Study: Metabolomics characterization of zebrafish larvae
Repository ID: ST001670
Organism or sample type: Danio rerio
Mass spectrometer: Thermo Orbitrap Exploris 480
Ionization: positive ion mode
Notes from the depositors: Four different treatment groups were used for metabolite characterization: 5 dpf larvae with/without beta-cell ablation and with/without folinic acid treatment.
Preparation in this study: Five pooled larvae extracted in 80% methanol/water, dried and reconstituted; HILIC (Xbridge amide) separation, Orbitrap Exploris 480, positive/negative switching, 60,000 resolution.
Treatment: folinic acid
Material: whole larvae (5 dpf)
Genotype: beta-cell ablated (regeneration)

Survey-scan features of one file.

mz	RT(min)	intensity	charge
243.101	7.18	1.4e6	1
204.123	7.19	7.3e7	1
124.100	7.19	1.8e7	-
77.091	7.19	2.9e6	-
123.097	7.19	1.4e6	-
288.075	7.19	8.2e5	1
177.062	7.21	1.2e7	1
160.133	7.21	5.0e6	1
365.133	7.21	3.4e6	-
77.091	7.21	2.0e6	-
199.044	7.21	1.0e6	1
441.234	7.23	1.5e6	1
134.056	7.23	1.1e6	-
165.051	7.23	9.3e5	-
104.071	7.24	5.7e6	1
261.145	7.24	2.6e6	1
362.085	7.25	9.9e5	-
116.071	7.26	5.3e7	1
348.070	7.26	9.6e6	1
363.089	7.26	5.7e6	-
122.084	7.26	4.8e6	-
608.089	7.26	4.6e6	1
396.147	7.26	4.6e6	-
248.149	7.26	2.1e6	1
229.155	7.26	1.9e6	1
204.087	7.26	1.4e6	1
70.065	7.26	1.3e6	1
395.144	7.26	1.0e6	-
173.021	7.26	9.5e5	-
214.163	7.26	9.2e5	-
454.238	7.27	1.2e6	-
205.101	7.28	3.5e6	1
247.129	7.28	1.9e6	1
336.068	7.28	1.6e6	-
290.135	7.29	3.0e6	1
304.162	7.29	1.3e6	-
299.100	7.29	9.3e5	-
241.155	7.30	2.0e6	1
107.065	7.30	1.6e6	-
321.116	7.32	4.9e7	1
308.091	7.32	1.4e7	1
320.112	7.32	8.5e6	-
102.055	7.32	2.4e6	1
319.109	7.32	1.6e6	-
148.060	7.33	8.4e7	1
136.064	7.33	7.6e6	-
130.050	7.33	7.5e6	1
404.145	7.33	4.4e6	1
532.152	7.33	3.2e6	1
89.055	7.33	3.1e6	-
152.068	7.33	1.6e6	-
519.127	7.33	8.4e5	1
154.074	7.34	1.1e8	-
153.071	7.34	1.0e7	-
84.044	7.34	3.1e6	1
634.115	7.34	1.8e6	1
359.096	7.34	1.8e6	-
213.040	7.34	1.7e6	-
365.110	7.34	1.5e6	-
156.078	7.34	9.4e5	-
423.079	7.35	1.5e7	1
212.043	7.36	1.6e8	1
132.077	7.36	2.0e6	1
90.055	7.36	9.2e5	-
515.186	7.37	1.7e7	1
514.182	7.37	3.5e6	-
322.077	7.37	2.7e6	1
726.222	7.37	1.9e6	1
513.179	7.37	8.3e5	-
304.150	7.39	3.1e8	1
303.146	7.39	5.9e7	-
302.143	7.39	1.2e7	-
607.292	7.39	3.4e6	-
301.140	7.39	2.5e6	-
326.132	7.39	1.4e6	-
606.289	7.39	1.4e6	-
114.066	7.39	1.4e6	-
286.139	7.39	1.3e6	-
268.128	7.39	1.0e6	-
200.120	7.39	9.7e5	-
428.037	7.40	2.9e6	1
443.055	7.40	8.6e5	-
162.076	7.43	4.5e6	1
134.045	7.43	4.4e6	1
229.118	7.43	1.6e6	-
233.113	7.43	1.5e6	-
285.085	7.43	1.2e6	-
336.080	7.43	1.1e6	-
772.133	7.43	1.0e6	-
487.129	7.43	9.7e5	-
257.141	7.44	1.5e7	-
692.166	7.44	5.9e6	1
664.117	7.44	5.1e6	1
269.073	7.44	4.6e6	-
256.137	7.44	2.8e6	-
691.164	7.44	2.5e6	-
192.097	7.44	1.4e6	-
259.129	7.44	1.4e6	1
243.026	7.44	1.2e6	1
235.093	7.44	1.2e6	-
259.156	7.44	1.1e6	-
110.027	7.46	5.4e6	1
219.134	7.46	2.6e6	1
219.098	7.46	1.4e6	1
242.122	7.46	1.3e6	-
261.037	7.46	1.1e6	-
176.128	7.46	9.8e5	1
204.134	7.47	2.0e7	1
203.139	7.47	2.9e6	1
161.092	7.47	1.7e6	-
215.139	7.47	1.4e6	1
225.016	7.47	1.0e6	-
278.064	7.47	8.6e5	1
146.081	7.47	8.5e5	-
508.003	7.48	9.0e6	1
277.097	7.48	3.6e6	1
523.022	7.48	2.0e6	-
362.156	7.48	2.0e6	1
205.082	7.49	2.0e6	1
639.209	7.51	6.3e6	-
613.159	7.51	5.9e6	1
626.184	7.51	3.0e6	1
638.206	7.51	2.5e6	-
165.051	7.51	1.9e6	1
132.077	7.52	8.3e7	1
90.055	7.52	9.9e6	1
277.139	7.52	2.5e6	1
273.048	7.52	1.4e6	1
94.062	7.53	1.0e7	-
155.081	7.53	1.3e6	1
263.146	7.54	7.7e6	1
169.106	7.54	5.2e6	-
133.080	7.54	3.8e6	1
133.074	7.54	9.1e5	1
162.112	7.55	7.1e7	1
175.108	7.55	7.0e6	1
120.065	7.57	1.7e6	-
289.139	7.58	1.7e7	1
104.071	7.58	1.4e6	-
142.026	7.60	4.9e6	1
245.113	7.61	7.4e7	1
76.039	7.61	1.9e6	1
87.044	7.61	1.0e6	-
173.128	7.62	8.2e5	1
120.066	7.63	1.3e7	1
102.055	7.63	1.2e6	1
125.076	7.63	9.2e5	-
74.060	7.63	8.8e5	-
104.071	7.64	2.0e7	1
76.039	7.64	3.9e6	1
229.155	7.64	3.8e6	1
87.044	7.64	2.8e6	1
86.060	7.64	2.5e6	1
296.066	7.64	1.0e6	1
191.103	7.64	9.5e5	1
258.110	7.65	1.5e8	1
98.071	7.65	4.0e6	-
130.050	7.65	3.7e6	-
182.110	7.65	2.4e6	-
280.092	7.65	1.3e6	1
515.213	7.65	1.3e6	1
184.125	7.66	8.2e6	-
183.122	7.66	1.1e6	-
441.111	7.66	9.0e5	1
166.053	7.67	1.4e6	1
147.076	7.69	9.4e7	1
334.118	7.70	1.9e6	1
441.176	7.70	9.0e5	1
101.071	7.70	8.6e5	-
130.050	7.71	2.4e7	1
154.087	7.71	8.0e6	-
190.144	7.71	4.7e6	1
84.044	7.71	2.6e6	1
427.095	7.71	2.1e6	1
136.064	7.71	1.2e6	-
184.073	7.72	8.1e7	1
216.063	7.72	7.9e6	1
367.139	7.72	3.4e6	1
241.155	7.72	3.4e6	1
106.050	7.72	1.7e6	-
405.209	7.72	1.2e6	1
206.055	7.72	1.0e6	1
440.120	7.72	9.6e5	-
146.118	7.74	1.1e7	1
257.154	7.76	1.2e6	-
446.138	7.76	9.1e5	1
261.108	7.78	1.3e6	1
106.050	7.79	7.8e6	1
176.103	7.79	3.8e6	1
159.076	7.79	1.3e6	1
278.112	7.79	1.2e6	-
160.133	7.80	1.0e7	1
133.061	7.80	4.6e6	1
344.134	7.81	9.1e5	1
98.071	7.82	8.6e5	-
147.022	7.89	2.3e6	1
229.118	7.93	1.2e6	1
98.071	7.96	1.1e6	-
156.077	7.97	2.1e7	1
372.190	7.97	1.1e6	-
